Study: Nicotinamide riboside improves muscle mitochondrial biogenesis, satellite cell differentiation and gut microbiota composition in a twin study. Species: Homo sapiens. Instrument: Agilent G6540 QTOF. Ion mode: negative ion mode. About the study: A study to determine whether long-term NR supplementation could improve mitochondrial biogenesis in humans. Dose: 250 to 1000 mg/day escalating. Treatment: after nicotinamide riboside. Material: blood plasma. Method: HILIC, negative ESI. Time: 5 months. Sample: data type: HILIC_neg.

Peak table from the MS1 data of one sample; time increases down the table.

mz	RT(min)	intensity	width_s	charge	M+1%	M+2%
859.004	11.00	1.2e3	28	-	-	-
386.995	11.00	1.2e3	8	-	-	-
881.003	11.00	1.1e3	40	-	-	-
322.996	11.00	1.1e3	11	-	-	-
614.992	11.00	1.1e3	4	-	-	-
558.992	11.00	1.1e3	17	-	-	-
847.010	11.00	1.0e3	10	-	-	-
735.004	11.00	1.0e3	13	-	-	-
893.009	11.00	9.8e2	25	-	-	-
226.992	11.01	1.3e3	14	-	-	-
619.000	11.01	1.2e3	15	-	-	-
857.005	11.01	1.2e3	77	-	-	-
600.995	11.02	1.5e3	17	-	-	-
478.996	11.02	1.5e3	17	-	-	-
486.999	11.02	1.3e3	6	-	-	-
553.000	11.02	1.1e3	21	-	-	-
801.004	11.02	1.1e3	24	-	-	-
200.998	11.02	1.0e3	7	-	-	-
639.003	11.02	1.0e3	6	-	-	-
783.008	11.02	1.0e3	4	-	-	-
627.005	11.03	1.3e3	9	-	-	-
418.994	11.03	1.3e3	3	-	-	-
661.000	11.03	1.2e3	19	-	-	-
494.990	11.03	1.2e3	9	-	-	-
640.998	11.03	1.2e3	21	-	-	-
743.002	11.03	1.2e3	17	-	-	-
410.991	11.03	1.1e3	17	-	-	-
242.989	11.03	1.0e3	26	-	-	-
750.998	11.03	1.0e3	12	-	-	-
282.997	11.03	9.2e2	14	-	-	-
510.999	11.04	1.4e3	10	-	-	-
596.999	11.04	1.3e3	16	-	-	-
292.987	11.04	1.2e3	5	-	-	-
709.006	11.04	1.2e3	15	-	-	-
705.003	11.04	1.2e3	17	-	-	-
717.005	11.04	1.1e3	20	-	-	-
332.994	11.04	1.1e3	7	-	-	-
290.999	11.04	1.1e3	22	-	-	-
845.006	11.04	1.0e3	18	-	-	-
875.007	11.04	1.0e3	24	-	-	-
288.999	11.04	9.4e2	9	-	-	-
632.998	11.05	1.5e3	16	-	-	-
474.996	11.05	1.3e3	19	-	-	-
781.001	11.05	1.3e3	29	-	-	-
535.001	11.05	1.3e3	11	-	-	-
498.996	11.06	1.5e3	21	-	-	-
246.980	11.06	1.3e3	6	-	-	-
570.993	11.06	1.3e3	14	-	-	-
446.999	11.06	1.2e3	20	-	-	-
761.001	11.06	1.1e3	24	-	-	-
841.000	11.06	1.0e3	15	-	-	-
833.005	11.07	1.4e3	28	-	-	-
520.997	11.07	1.3e3	17	-	-	-
656.999	11.07	1.2e3	32	-	-	-
258.994	11.07	1.2e3	6	-	-	-
366.998	11.07	1.2e3	7	-	-	-
768.997	11.07	1.1e3	13	-	-	-
809.003	11.07	1.1e3	22	-	-	-
737.002	11.07	9.9e2	13	-	-	-
823.001	11.07	9.3e2	20	-	-	-
352.996	11.08	1.4e3	4	-	-	-
785.002	11.08	1.2e3	22	-	-	-
811.005	11.08	1.1e3	25	-	-	-
586.997	11.08	1.0e3	23	-	-	-
238.995	11.08	1.0e3	21	-	-	-
258.999	11.09	1.4e3	31	-	-	-
731.002	11.09	1.3e3	67	-	-	-
683.002	11.09	1.3e3	13	-	-	-
883.005	11.09	1.0e3	37	-	-	-
904.997	11.09	9.6e2	5	-	-	-
588.995	11.10	1.3e3	21	-	-	-
404.993	11.10	1.2e3	5	-	-	-
703.008	11.10	1.0e3	5	-	-	-
895.002	11.10	9.3e2	19	-	-	-
514.997	11.11	1.5e3	30	-	-	-
738.999	11.11	1.4e3	41	-	-	-
628.998	11.11	1.4e3	18	-	-	-
702.995	11.11	1.3e3	13	-	-	-
582.992	11.11	1.3e3	10	-	-	-
280.984	11.11	1.2e3	7	-	-	-
364.991	11.11	1.2e3	9	-	-	-
764.995	11.11	1.2e3	5	-	-	-
807.004	11.11	9.5e2	23	-	-	-
368.994	11.12	1.5e3	5	-	-	-
380.995	11.12	1.3e3	21	-	-	-
933.007	11.12	1.3e3	84	-	-	-
707.002	11.12	1.2e3	24	-	-	-
735.002	11.12	1.2e3	7	-	-	-
856.996	11.12	1.0e3	7	-	-	-
402.995	11.13	1.4e3	28	-	-	-
348.993	11.13	1.3e3	18	-	-	-
508.997	11.13	1.2e3	7	-	-	-
924.998	11.13	9.7e2	13	-	-	-
618.995	11.14	1.5e3	9	-	-	-
496.998	11.14	1.4e3	22	-	-	-
346.994	11.14	1.4e3	20	-	-	-
580.996	11.14	1.3e3	7	-	-	-
286.987	11.14	1.3e3	12	-	-	-
718.999	11.14	1.2e3	14	-	-	-
684.996	11.14	1.2e3	21	-	-	-
274.989	11.14	1.1e3	12	-	-	-
380.991	11.14	1.1e3	12	-	-	-
835.011	11.14	9.7e2	10	-	-	-
805.007	11.14	9.4e2	20	-	-	-
836.997	11.14	9.4e2	17	-	-	-
945.001	11.14	9.4e2	20	-	-	-
534.994	11.15	1.5e3	10	-	-	-
701.003	11.15	1.3e3	45	-	-	-
292.990	11.15	1.3e3	24	-	-	-
729.003	11.15	1.2e3	15	-	-	-
444.990	11.16	1.5e3	38	-	-	-
306.993	11.16	1.4e3	6	-	-	-
588.997	11.16	1.2e3	4	-	-	-
821.007	11.16	1.1e3	94	-	-	-
809.012	11.16	1.1e3	6	-	-	-
879.005	11.16	1.1e3	18	-	-	-
412.998	11.16	1.0e3	4	-	-	-
590.996	11.17	1.5e3	74	-	-	-
284.992	11.17	1.1e3	2	-	-	-
328.995	11.17	1.0e3	29	-	-	-
955.009	11.17	1.0e3	21	-	-	-
941.003	11.17	9.7e2	17	-	-	-
616.995	11.18	1.5e3	12	-	-	-
494.994	11.18	1.5e3	35	-	-	-
691.000	11.18	1.4e3	45	-	-	-
614.999	11.18	1.4e3	30	-	-	-
724.998	11.18	1.2e3	31	-	-	-
606.999	11.18	1.1e3	26	-	-	-
312.988	11.18	1.1e3	20	-	-	-
853.006	11.18	1.1e3	64	-	-	-
364.995	11.19	1.2e3	10	-	-	-
871.006	11.19	1.0e3	32	-	-	-
727.005	11.20	1.5e3	41	-	-	-
476.992	11.20	1.4e3	34	-	-	-
526.996	11.20	1.4e3	31	-	-	-
651.001	11.20	1.4e3	69	-	-	-
827.003	11.20	1.4e3	51	-	-	-
733.004	11.20	1.4e3	30	-	-	-
578.998	11.20	1.3e3	28	-	-	-
594.995	11.20	1.3e3	22	-	-	-
907.006	11.20	9.5e2	43	-	-	-
1087.008	11.20	9.4e2	22	-	-	-
905.011	11.20	9.3e2	8	-	-	-
935.007	11.20	9.3e2	21	-	-	-
1093.008	11.20	9.3e2	20	-	-	-
686.999	11.21	1.5e3	60	-	-	-
644.998	11.21	1.5e3	28	-	-	-
366.993	11.21	1.4e3	5	-	-	-
330.988	11.21	1.2e3	10	-	-	-
783.002	11.21	1.2e3	44	-	-	-
726.997	11.21	1.2e3	26	-	-	-
534.996	11.22	1.5e3	32	-	-	-
568.999	11.22	1.4e3	45	-	-	-
973.011	11.22	9.7e2	54	-	-	-
796.999	11.23	1.3e3	16	-	-	-
793.001	11.23	1.3e3	67	-	-	-
246.983	11.23	1.3e3	9	-	-	-
819.005	11.23	1.2e3	84	-	-	-
711.010	11.23	1.1e3	7	-	-	-
965.005	11.23	1.0e3	30	-	-	-
887.004	11.23	1.0e3	41	-	-	-
278.989	11.23	1.0e3	13	-	-	-
931.007	11.23	9.3e2	28	-	-	-
747.002	11.24	1.4e3	53	-	-	-
761.006	11.24	1.3e3	14	-	-	-
843.002	11.24	1.2e3	33	-	-	-
246.999	11.24	1.1e3	18	-	-	-
913.006	11.24	1.1e3	52	-	-	-
470.998	11.25	1.4e3	6	-	-	-
682.998	11.25	1.3e3	17	-	-	-
288.998	11.25	1.2e3	30	-	-	-
113.989	11.25	1.1e3	34	-	-	-
304.995	11.25	1.1e3	13	-	-	-
981.005	11.25	9.3e2	32	-	-	-
754.997	11.26	1.4e3	25	-	-	-
436.991	11.26	1.3e3	8	-	-	-
302.989	11.26	1.2e3	8	-	-	-
282.997	11.26	1.1e3	5	-	-	-
242.986	11.26	9.7e2	4	-	-	-
246.997	11.27	1.5e3	26	-	-	-
524.997	11.27	1.4e3	75	-	-	-
598.994	11.27	1.4e3	12	-	-	-
667.003	11.27	1.2e3	15	-	-	-
831.002	11.27	1.1e3	53	-	-	-
773.004	11.27	1.1e3	8	-	-	-
917.011	11.27	1.0e3	29	-	-	-
310.991	11.27	9.4e2	14	-	-	-
320.997	11.28	1.3e3	10	-	-	-
753.001	11.28	1.2e3	45	-	-	-
817.003	11.28	1.1e3	60	-	-	-
494.999	11.28	1.1e3	4	-	-	-
293.176	11.28	1.0e3	39	-	-	-
352.992	11.29	1.4e3	12	-	-	-
498.997	11.29	1.3e3	8	-	-	-
807.010	11.29	1.1e3	10	-	-	-
362.995	11.30	1.4e3	8	-	-	-
771.003	11.30	1.3e3	56	-	-	-
809.001	11.30	1.2e3	17	-	-	-
254.990	11.30	1.2e3	15	-	-	-
845.002	11.30	1.1e3	11	-	-	-
610.998	11.31	1.4e3	67	-	-	-
775.003	11.31	1.2e3	68	-	-	-
613.004	11.31	1.2e3	7	-	-	-
909.007	11.31	1.0e3	34	-	-	-
877.006	11.31	9.8e2	40	-	-	-
1013.007	11.31	9.7e2	35	-	-	-
721.006	11.32	1.4e3	15	-	-	-
666.998	11.32	1.4e3	38	-	-	-
616.995	11.32	1.3e3	6	-	-	-
249.000	11.32	1.1e3	4	-	-	-
855.014	11.32	1.1e3	10	-	-	-
298.995	11.34	1.3e3	28	-	-	-
410.988	11.34	1.3e3	4	-	-	-
360.990	11.34	1.3e3	8	-	-	-
784.994	11.34	1.2e3	11	-	-	-
813.003	11.34	1.2e3	34	-	-	-
272.993	11.34	1.1e3	12	-	-	-
815.006	11.34	1.1e3	28	-	-	-
742.999	11.34	1.1e3	10	-	-	-
889.005	11.34	1.1e3	64	-	-	-
838.998	11.34	9.3e2	20	-	-	-
182.989	11.34	9.2e2	21	-	-	-
763.003	11.35	1.3e3	42	-	-	-
847.003	11.35	1.2e3	57	-	-	-
752.995	11.35	1.2e3	6	-	-	-
724.998	11.35	1.1e3	5	-	-	-
719.006	11.35	1.1e3	10	-	-	-
594.996	11.36	1.2e3	11	-	-	-
805.002	11.36	1.2e3	27	-	-	-
841.003	11.36	1.0e3	22	-	-	-
206.990	11.36	9.9e2	20	-	-	-
266.988	11.36	9.2e2	4	-	-	-
901.007	11.36	9.2e2	20	-	-	-
720.997	11.37	1.1e3	13	-	-	-
929.008	11.37	9.7e2	35	-	-	-
851.005	11.38	1.3e3	29	-	-	-
957.009	11.38	9.2e2	31	-	-	-
306.992	11.39	1.4e3	6	-	-	-
484.993	11.39	1.4e3	14	-	-	-
362.994	11.39	1.2e3	9	-	-	-
917.001	11.39	1.1e3	22	-	-	-
570.995	11.40	1.4e3	33	-	-	-
837.006	11.40	1.3e3	29	-	-	-
777.004	11.40	1.3e3	46	-	-	-
919.014	11.40	1.1e3	9	-	-	-
825.011	11.40	1.1e3	13	-	-	-
873.004	11.40	1.1e3	89	-	-	-
212.995	11.40	1.0e3	22	-	-	-
859.004	11.40	1.0e3	7	-	-	-
734.996	11.40	1.0e3	6	-	-	-
987.009	11.40	9.5e2	46	-	-	-
955.005	11.40	9.2e2	21	-	-	-
684.999	11.41	1.3e3	15	1	39	-
755.002	11.41	1.2e3	62	-	-	-
867.007	11.41	1.1e3	33	-	-	-
328.991	11.41	9.8e2	7	-	-	-
679.002	11.42	1.4e3	70	-	-	-
464.994	11.42	1.3e3	7	-	-	-
975.000	11.42	1.1e3	9	-	-	-
839.007	11.42	1.0e3	29	-	-	-
560.998	11.43	1.5e3	35	-	-	-
589.001	11.43	1.4e3	12	-	-	-
653.000	11.43	1.4e3	29	-	-	-
633.002	11.43	1.2e3	12	-	-	-
284.995	11.43	1.2e3	38	-	-	-
741.002	11.43	1.1e3	37	-	-	-
843.003	11.43	1.1e3	47	-	-	-
310.991	11.43	1.1e3	7	-	-	-
1007.012	11.43	1.1e3	12	-	-	-
272.996	11.43	1.0e3	6	-	-	-
939.008	11.43	9.9e2	45	-	-	-
711.002	11.44	1.4e3	71	-	-	-
510.993	11.44	1.4e3	8	-	-	-
280.987	11.44	1.3e3	9	-	-	-
298.997	11.44	1.2e3	9	-	-	-
743.009	11.44	1.2e3	10	-	-	-
478.999	11.44	1.2e3	7	-	-	-
971.002	11.44	1.1e3	8	-	-	-
779.008	11.44	1.0e3	14	-	-	-
581.002	11.45	1.4e3	4	-	-	-
456.998	11.45	1.4e3	10	-	-	-
675.000	11.45	1.3e3	76	-	-	-
653.002	11.45	1.3e3	10	-	-	-
811.004	11.45	1.3e3	11	-	-	-
823.003	11.45	1.2e3	54	-	-	-
798.997	11.45	1.1e3	9	-	-	-
773.000	11.45	1.0e3	7	-	-	-
947.008	11.45	9.7e2	41	-	-	-
715.001	11.46	1.5e3	69	-	-	-
759.004	11.46	1.3e3	51	-	-	-
941.009	11.46	9.5e2	49	-	-	-
943.004	11.46	9.3e2	37	-	-	-
707.005	11.47	1.1e3	8	-	-	-
975.007	11.47	9.4e2	59	-	-	-
733.000	11.48	1.3e3	6	-	-	-
931.006	11.48	1.0e3	44	-	-	-
927.008	11.48	1.0e3	75	-	-	-
645.001	11.49	1.5e3	61	-	-	-
663.002	11.49	1.3e3	45	-	-	-
787.002	11.49	1.2e3	70	-	-	-
919.003	11.49	1.1e3	21	-	-	-
844.995	11.49	9.7e2	7	-	-	-
560.995	11.50	1.1e3	5	-	-	-
729.002	11.51	1.4e3	34	-	-	-
486.999	11.51	1.4e3	17	-	-	-
757.002	11.51	1.3e3	52	-	-	-
564.995	11.51	1.3e3	2	-	-	-
330.990	11.51	1.1e3	15	-	-	-
254.989	11.51	1.1e3	8	-	-	-
951.003	11.51	1.0e3	13	-	-	-
540.992	11.52	1.5e3	5	-	-	-
543.002	11.52	1.4e3	5	-	-	-
555.004	11.52	1.4e3	4	-	-	-
833.005	11.52	1.2e3	31	-	-	-
671.000	11.53	1.5e3	40	-	-	-
446.996	11.53	1.4e3	22	-	-	-
713.002	11.53	1.4e3	72	-	-	-
672.999	11.53	1.4e3	68	-	-	-
789.004	11.53	1.3e3	56	-	-	-
282.995	11.53	1.3e3	7	-	-	-
236.981	11.53	1.2e3	23	-	-	-
298.993	11.53	1.1e3	7	-	-	-
723.008	11.53	1.1e3	4	-	-	-
260.997	11.53	9.6e2	13	-	-	-
404.996	11.54	1.5e3	25	-	-	-
352.993	11.54	1.4e3	18	-	-	-
620.998	11.54	1.3e3	54	-	-	-
595.001	11.54	1.3e3	7	-	-	-
807.004	11.54	1.2e3	46	-	-	-
732.994	11.54	1.0e3	5	-	-	-
248.996	11.54	1.0e3	13	-	-	-
719.000	11.55	1.3e3	20	-	-	-
316.995	11.55	1.3e3	9	-	-	-
813.007	11.55	1.2e3	20	-	-	-
810.998	11.55	1.1e3	5	-	-	-
246.982	11.55	1.0e3	5	-	-	-
953.006	11.55	1.0e3	41	-	-	-
739.005	11.56	1.2e3	28	-	-	-
278.993	11.56	9.9e2	7	-	-	-
923.006	11.56	9.8e2	12	-	-	-
581.001	11.57	1.4e3	5	-	-	-
781.003	11.57	1.2e3	43	-	-	-
859.006	11.57	1.2e3	29	-	-	-
280.990	11.57	1.1e3	6	-	-	-
1005.009	11.57	1.0e3	9	-	-	-
953.018	11.57	9.5e2	6	-	-	-
801.003	11.58	1.3e3	46	-	-	-
907.007	11.58	1.0e3	23	-	-	-
602.998	11.59	1.5e3	29	-	-	-
594.996	11.59	1.4e3	23	-	-	-
580.996	11.59	1.3e3	9	-	-	-
576.994	11.59	1.1e3	7	-	-	-
935.006	11.59	1.1e3	32	-	-	-
638.999	11.60	1.5e3	75	-	-	-
392.994	11.60	1.3e3	4	-	-	-
510.993	11.60	1.2e3	6	-	-	-
240.991	11.60	1.2e3	54	-	-	-
793.008	11.60	1.1e3	6	-	-	-
917.007	11.60	1.0e3	34	-	-	-
767.000	11.61	1.4e3	35	-	-	-
778.999	11.61	1.2e3	9	-	-	-
290.995	11.61	1.2e3	20	-	-	-
850.997	11.61	1.0e3	6	-	-	-
398.996	11.62	1.4e3	52	-	-	-
312.990	11.62	1.4e3	32	-	-	-
272.996	11.62	1.3e3	9	-	-	-
700.997	11.62	1.3e3	3	-	-	-
845.003	11.62	1.2e3	34	-	-	-
785.007	11.62	1.1e3	20	-	-	-
887.009	11.62	9.9e2	14	-	-	-
386.996	11.63	1.4e3	3	-	-	-
683.002	11.63	1.4e3	19	-	-	-
809.005	11.63	1.3e3	21	-	-	-
1035.003	11.63	1.1e3	29	-	-	-
659.000	11.64	1.4e3	66	-	-	-
829.003	11.64	1.3e3	19	-	-	-
721.008	11.64	1.3e3	5	-	-	-
951.009	11.64	1.0e3	32	-	-	-
304.985	11.64	9.3e2	6	-	-	-
709.001	11.65	1.4e3	54	-	-	-
320.997	11.65	1.4e3	21	-	-	-
763.000	11.65	1.3e3	19	-	-	-
811.005	11.65	1.1e3	26	-	-	-
867.003	11.65	1.1e3	16	-	-	-
891.009	11.65	1.0e3	53	-	-	-
366.994	11.66	1.5e3	48	-	-	-
320.993	11.66	1.2e3	6	-	-	-
348.992	11.66	1.2e3	11	-	-	-
280.986	11.66	1.2e3	3	-	-	-
192.991	11.66	1.2e3	76	-	-	-
893.007	11.66	1.1e3	59	-	-	-
897.007	11.66	1.1e3	39	-	-	-
963.001	11.66	9.8e2	7	-	-	-
877.000	11.66	9.6e2	13	-	-	-
224.996	11.67	1.0e3	21	-	-	-
322.991	11.68	1.4e3	11	-	-	-
657.000	11.68	1.3e3	34	-	-	-
288.994	11.68	1.2e3	10	-	-	-
242.990	11.69	1.4e3	31	-	-	-
671.002	11.69	1.3e3	13	-	-	-
